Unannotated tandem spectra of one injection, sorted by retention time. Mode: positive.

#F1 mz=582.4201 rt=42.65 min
moderate | 580.5617 304.1484 167.0571 580.3608 383.2499 493.3383 149.0944 168.0714 377.2307 311.3014 125.0958 240.1310 280.8954 417.3900 258.0554 504.6007
major | 166.0533 149.0240

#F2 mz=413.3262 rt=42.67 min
moderate | 410.2932 369.2614 411.4019 175.1371 329.2602 380.3275 136.0944 343.6776 402.7861 211.1102 344.1313 371.1661 283.2537 301.1520 411.2697 372.1876 411.1961
major | 413.3211

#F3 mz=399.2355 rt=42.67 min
moderate | 154.8241 275.2274 357.1549 378.2513 134.8974 184.0658 147.1193 166.1379
major | 397.2956 264.2684 397.3836 139.0876 359.1612 357.2564 235.9637 326.2608 396.3732 226.9500

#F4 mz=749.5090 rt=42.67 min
minor | 365.9095 397.0466 226.9500 319.2467 158.0005 346.2154 569.3402 448.3042 580.4468 161.9045
moderate | 385.2610 749.5024 386.2596 747.5317 184.0800 307.2121
major | 383.2578 384.2625

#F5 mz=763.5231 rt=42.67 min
moderate | 387.9053 255.2101 339.1573 320.9405 109.1070 384.2713 743.1702 403.3491 283.0362 348.2204 402.2035 405.3165 761.5574 146.9794 272.8305 408.1889 650.0035
major | 763.5226

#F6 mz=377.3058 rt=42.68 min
minor | 306.1817 339.1691 105.0345 282.1307 210.1005 242.9425 218.1151 371.4172 361.2834 137.1338 264.3142 375.2396 242.9250 375.1755 135.0780 291.7934
moderate | 375.3220
major | 377.3039

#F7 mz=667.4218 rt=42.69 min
moderate | 665.4645 600.4369 621.4091 664.4835 620.3073 622.4311 302.1752 305.1872 430.0992 383.2587 623.4164 349.1571 283.0937 385.2665 525.8557 137.0477
major | 599.4271 667.4157

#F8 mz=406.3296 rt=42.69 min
minor | 319.1728 221.1807 225.1174 47.9096 125.0027
moderate | 404.2656 339.1561 389.2078 305.0760 313.6607 118.9947 311.3156 360.3185 362.3503 217.7804 403.2602 363.3240
major | 406.3242

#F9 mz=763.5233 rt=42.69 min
moderate | 184.0782 383.2612 371.1719 761.1616 629.4854 210.0255 281.9570 339.1874 291.2162 360.3322 637.3644 414.2802 760.4354 243.1677 283.0378 384.2583 516.3484
major | 763.5179

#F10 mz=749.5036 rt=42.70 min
minor | 244.1736 252.1600 452.7759 184.0851 281.1027 311.0139 389.1882 580.4241 407.3423 227.1872 427.2249
moderate | 747.4992 386.2629 452.3105
major | 383.2598 384.2636 385.2568 749.5014

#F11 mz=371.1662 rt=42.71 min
minor | 121.0779 324.3202 353.2610 110.1506 235.1675 337.0552 369.4007 184.1121 333.8205 267.0082
moderate | 369.4304 300.1009 173.1349 123.0954 368.4252 180.9788
major | 371.1636 369.2971

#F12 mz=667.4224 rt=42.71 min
moderate | 621.4110 601.4375 307.1814 664.4894 663.4507 309.1961 622.4175 622.4343 665.4862 667.4321 333.2175 373.9091 307.2232 362.2292 459.3085 177.0166
major | 599.4308 600.4308

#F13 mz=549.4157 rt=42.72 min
moderate | 549.4080 326.2364 459.4108 547.4503 546.3670 383.2664 124.9982 209.0553 545.3069 313.2241 482.3659 473.3183 184.0797 369.3617 508.4157 370.4098
major | 137.0587 547.3588

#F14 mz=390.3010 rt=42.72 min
moderate | 323.0469 216.1427 388.2833 137.0570 108.0440 323.1792 388.1765 325.2254 323.1506 336.2086 222.1224 116.0152 246.1824 129.0397 325.2018 291.1551 255.0264
major | 390.3001

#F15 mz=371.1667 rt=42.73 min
minor | 241.2484 366.0052
moderate | 369.4232 368.4286 308.9021 99.0003 140.1430 211.2435 368.3567 143.1088 304.9716 170.9460 296.7712 369.3797 355.0798 369.1894
major | 371.1647 369.2929

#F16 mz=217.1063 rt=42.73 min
minor | 185.1091 215.0824
moderate | 174.0939 215.1275 203.1163 215.1498 172.1182 202.1367
major | 217.1065

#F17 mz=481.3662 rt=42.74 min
moderate | 441.1349 273.1891 255.1406 379.3163 382.4022 105.0466 135.1172 123.0092 364.2911 386.2428 239.0969 169.0374 479.1645 201.1059 401.3350
major | 481.3597 122.0978 383.2676

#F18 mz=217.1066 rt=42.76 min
moderate | 146.9049 173.1007 121.9592 198.1020 105.0670 175.0583 185.0956
major | 217.1070

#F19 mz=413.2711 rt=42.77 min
moderate | 413.2755 410.2776 299.0610 330.4057 183.0071 146.1008 213.1615 72.0900 411.2565 410.2414 162.0946 165.0887 245.0942 363.3199 411.1887
major | 371.1642 411.3191 411.2812

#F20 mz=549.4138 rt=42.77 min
moderate | 547.3834 547.3595 544.3594 483.3441 479.3125 250.1142 381.1741 547.8593 291.1514 229.0014 512.4685 481.2591 375.3523 311.2521 484.3463 282.2975
major | 417.3691 549.4086

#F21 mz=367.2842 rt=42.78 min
minor | 349.3465 356.0475 72.9148
moderate | 301.2102 365.2991 193.0454 202.1170 365.2712 301.0800 262.1424 158.9773 253.2412 364.2874 265.2980 228.9563 255.8305 324.0485
major | 367.2812

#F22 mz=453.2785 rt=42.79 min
moderate | 451.3246 187.0409 334.8676 451.7140 385.2702 140.1430 384.2585 245.2251 256.2028 397.2851 173.1165 191.1736 76.0750 176.0704 314.2843 241.0631
major | 383.2537 391.2821

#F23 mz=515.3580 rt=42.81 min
moderate | 202.1228 383.2602 372.1801 226.1241 243.1645 476.3171 255.1629 177.0773 416.2010 513.3481 512.3353 149.1554 455.3653 203.1305 216.1401 368.2308 212.0972
major | 515.3605

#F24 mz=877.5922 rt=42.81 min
minor | 129.9880 485.1128
moderate | 874.5944 288.2300 468.8414 832.0380 873.6406 873.5716 146.9845 148.9927 297.1072 509.8291 516.3481 810.6006 807.6756 372.1610 876.0820
major | 877.5914

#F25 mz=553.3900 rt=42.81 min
moderate | 550.4174 551.3489 551.6476 551.2938 550.3016 213.0280 137.0639 403.3658 532.4299 550.8383 135.0848 173.1217 327.2249 518.3115 551.4303 319.2081
major | 553.3839 550.6268

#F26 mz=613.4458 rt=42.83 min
moderate | 577.8773 611.4178 345.2396 584.8694 598.3957 261.2575 335.2173 370.8805 551.2911 610.0755 611.9437 539.2330 539.2730 610.7192 528.2068 584.9127
major | 613.4494 610.4247

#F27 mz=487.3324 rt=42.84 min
moderate | 485.3815 191.1433 205.2023 256.2633 453.2879 399.2816 400.2599 471.3469 216.1484 417.2932 233.0706 484.8586 199.1560 427.2534 386.2350 484.3487
major | 485.3450 484.3890

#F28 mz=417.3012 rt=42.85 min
minor | 171.1150 371.1447 334.1546 374.3127 414.3339 415.0696 346.2455 394.1435 347.2899 185.1686 414.2798 415.3322
moderate | 149.0194 415.1805 190.1190 135.0917 415.2708
major | 417.2991

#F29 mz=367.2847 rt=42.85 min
moderate | 212.9757 231.1010 296.1822 199.0942 209.0724 289.1390 365.1913 155.0867 324.3241 330.7999 318.2458 305.2460 334.6819 240.0697
major | 367.2826 365.2713 301.2134 365.1373

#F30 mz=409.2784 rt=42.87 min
minor | 407.3270 406.3004 407.1749 175.1268 125.0027 279.0588 264.2639 406.3287 407.2014 176.1232 396.0651 105.0324 372.1763 177.0879 215.0096 348.1728 177.1620
major | 409.2751

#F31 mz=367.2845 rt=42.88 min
minor | 189.1686
moderate | 365.1384 305.2044 307.1429 302.2131 202.1142 283.1538 142.0615 301.2119 365.3283 146.1009 188.1087 237.1909 307.2614 348.2878 324.3314
major | 367.2839 365.2664

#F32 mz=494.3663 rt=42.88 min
moderate | 455.1275 479.3649 300.2266 215.1473 254.1567 188.1278 201.1201 229.1490 410.2749 240.1376 117.0650 200.9396 215.1758 218.1594 189.1823 295.1848 324.2419
major | 494.3589

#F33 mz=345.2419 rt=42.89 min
moderate | 123.0776 301.2147 342.2969 308.9581
major | 329.1417 343.1217 253.2475 299.1987 327.2880 343.1732 211.1193 307.2684

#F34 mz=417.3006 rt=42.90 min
minor | 321.1366
moderate | 415.1866 216.8623 414.2727 371.1252 123.1150 415.3014 137.0567 151.1073 414.3264 372.1989 368.2991 149.0290 175.1213 313.7729 325.1123 370.0723
major | 417.2972

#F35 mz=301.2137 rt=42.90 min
minor | 130.1535 207.0067 299.3531 259.2486
moderate | 212.2328 135.0939 223.0359 214.1236 258.2502 131.0513 244.2074 248.8981
major | 301.2139

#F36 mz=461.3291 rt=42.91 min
minor | 172.1128 349.2680 445.1557 261.1479
moderate | 459.3412 189.1027 136.0040 444.4216 252.1374 305.2040 140.1075 187.1114 358.1518 180.1072 458.4001 443.3572 458.3472
major | 461.3229

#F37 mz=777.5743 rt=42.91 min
moderate | 774.6111 775.5551 409.2730 775.5002 773.4945 451.3627 274.2155 415.2353 476.7941 419.3145 551.3746 759.5071 510.3136 751.4762 202.1195 451.1810 475.3143
major | 777.5651

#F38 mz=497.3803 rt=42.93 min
moderate | 494.3687 372.2483 300.2292 287.0251 406.1939 476.4245 495.3093 495.3565 441.3070 479.3459 287.2037 452.3557 494.8146 377.7676 202.1156 477.3844 480.3484
major | 495.2570

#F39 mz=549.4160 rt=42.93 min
moderate | 547.4458 162.1449 489.4053 409.1777 288.1888 418.3740 546.4401 269.1045 362.6938 284.9800 417.3765 546.3851 222.0832 157.0618
major | 549.4133 547.2689 547.3569 345.2351

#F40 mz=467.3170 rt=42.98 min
moderate | 465.3263 302.2161 216.1357 172.1242 387.8232 85.0493 434.8010 175.0976 421.8637 464.3284 447.3152 161.0603 422.3418 187.0896 194.0523 204.0882
major | 467.3134 465.2969

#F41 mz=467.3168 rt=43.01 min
minor | 399.2458 465.3680 464.3437 465.2093 188.0748 401.3111 450.5184 242.9594 248.8576 400.2878 429.3279 204.1011 237.1142 245.9544 140.1430
moderate | 465.2962 464.2813
major | 467.3145

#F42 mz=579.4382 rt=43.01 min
minor | 577.8103 314.2807 369.3537 378.1203 122.0273
moderate | 302.2111 326.2144 577.3965 166.0544 211.0556 515.2278 149.0242 203.1843 325.2162 363.1418 391.2781
major | 301.2124 579.4302

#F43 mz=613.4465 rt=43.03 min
minor | 563.5231 217.0001 540.2354 226.9562 334.2178 158.9647 319.1546 423.7126 318.2563 610.3688 564.5812 504.4851 605.8870
moderate | 611.4263 333.2048 335.2191 610.4077
major | 613.4391

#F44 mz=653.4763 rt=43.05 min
moderate | 317.1995 349.2009 233.0823 651.3124 319.1507 167.0159 373.2009 557.9180 650.4496 374.1890 409.2722 136.0804 401.3051 575.7316 651.3529 650.9266
major | 653.4683 651.4605

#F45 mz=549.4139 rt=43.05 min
moderate | 417.3741 267.1441 481.3518 507.9662 509.3895 304.0895 115.0400 209.0490 209.0836 272.1279 341.2226 419.4853
major | 549.4125 547.4154 547.3453 546.3419 507.3874 313.1782

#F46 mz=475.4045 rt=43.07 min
minor | 127.0164 139.0150 172.1129
moderate | 171.0133 155.0205 137.0074 153.0067 410.2799 473.3590 472.4138 118.9512 172.0164 262.1197 392.3252 194.1107 472.3212
major | 409.2768 475.4007

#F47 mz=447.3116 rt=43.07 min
moderate | 427.3233 138.9799 195.1401 209.1471 445.2592 445.3196 405.3301 304.2529 147.1460 165.1004 429.0846 341.7486 144.9347 304.1419 291.1943 292.1975 321.1333
major | 447.3064

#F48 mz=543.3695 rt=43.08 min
moderate | 233.0751 541.3100 499.4008 105.0425 239.2352 207.0268 540.3202 540.4358 193.0785 541.3940 233.0067 301.2214 209.0148 540.3755 193.0591 412.3226 217.1261
major | 543.3641

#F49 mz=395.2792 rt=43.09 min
moderate | 209.0838 135.0986 184.0768 81.0279 269.0071 323.2540 354.1958 239.1429 351.2821 355.2821 122.0998 133.0994 158.1583 353.2905
major | 393.3018 379.3342 393.2099 367.2238

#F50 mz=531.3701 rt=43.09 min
minor | 528.4626 137.0583 273.1784 146.1171 217.1115 527.4892 391.8448 379.3821 489.4547 393.2989 445.4163 466.3252 207.0927
moderate | 461.3308 195.1012 529.3649 250.1783
major | 531.3625

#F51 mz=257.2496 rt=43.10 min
moderate | 163.1431 117.0929 219.2119 237.2183 103.0745 229.2090 233.0614 112.0835
major | 257.2460

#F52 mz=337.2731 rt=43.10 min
minor | 254.8515 279.2547 335.1259
moderate | 293.1231 142.9494 58.9499 335.1842 335.2288 258.1675 228.2705 252.0176
major | 337.2699

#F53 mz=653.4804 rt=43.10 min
moderate | 651.4565 215.9934 317.2069 651.3652 264.2331 399.2378 217.0792 221.0385 598.4490 216.0197 367.7614 371.1868 637.4492 207.0640 459.3250 650.2781 317.2317
major | 653.4761

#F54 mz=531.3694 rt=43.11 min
minor | 508.4872 528.4766 528.5223 494.8070 471.3037 195.1123 151.0806 462.3223 489.4109 329.2463 384.1895 292.2011
moderate | 529.3634 461.3257 250.1761 418.4357 251.1826
major | 531.3705

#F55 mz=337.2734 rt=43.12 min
moderate | 293.1402 235.1430 153.1214 335.2159 335.1479 276.0699 335.2479 129.8384 335.1152 134.1779
major | 337.2724 102.0935

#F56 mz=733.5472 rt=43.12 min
minor | 730.9734 159.0827 688.5818 276.1624 399.2181 567.3449 731.4583 381.1159 519.3262 271.7020 365.2066
moderate | 333.2040 729.5364 729.5813 729.6350 111.1149 731.4989
major | 733.5395

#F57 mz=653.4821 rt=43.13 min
moderate | 605.4126 651.4346 180.0701 275.1289 371.1525 117.0543 214.1326 226.9543 572.4396 359.2183 650.4606 325.2203 620.9312 651.3864 651.5612 213.9842
major | 653.4783 283.2667

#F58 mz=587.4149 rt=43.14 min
minor | 105.0671 202.1256
moderate | 584.3967 133.0629 172.0401 184.1417 268.0590 521.3773 559.3719 530.3074 307.1605 385.1689 286.1304 302.2098 451.2874 461.8995 321.2762
major | 587.4166

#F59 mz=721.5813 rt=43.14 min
moderate | 717.5402 719.3882 301.2134 283.0272 445.2698 714.0693 351.1445 425.3195 473.3399 479.3390 443.2910 718.4479
major | 721.5746 397.2791 685.4379 719.4964 719.5517 717.4543

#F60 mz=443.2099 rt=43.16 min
moderate | 441.3014 62.8989 209.0724 161.1363 372.1604 142.9361 223.1252 407.3340 229.1338 346.1049 346.8157 440.3475 441.3302 440.2557 403.0382 191.8782 174.0808
major | 443.2041

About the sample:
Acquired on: maXis
Study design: Mass spectrometry of mouse samples from a maternal immune stimulation model of autism. Samples cover feces, intestine, cecum, brain and serum, plus plant feed and control runs.
Sample: material: plant feed; dose: 8 mg per 100 uL; run type: medium control
Study: Autism MIA mouse model 20140808
MassIVE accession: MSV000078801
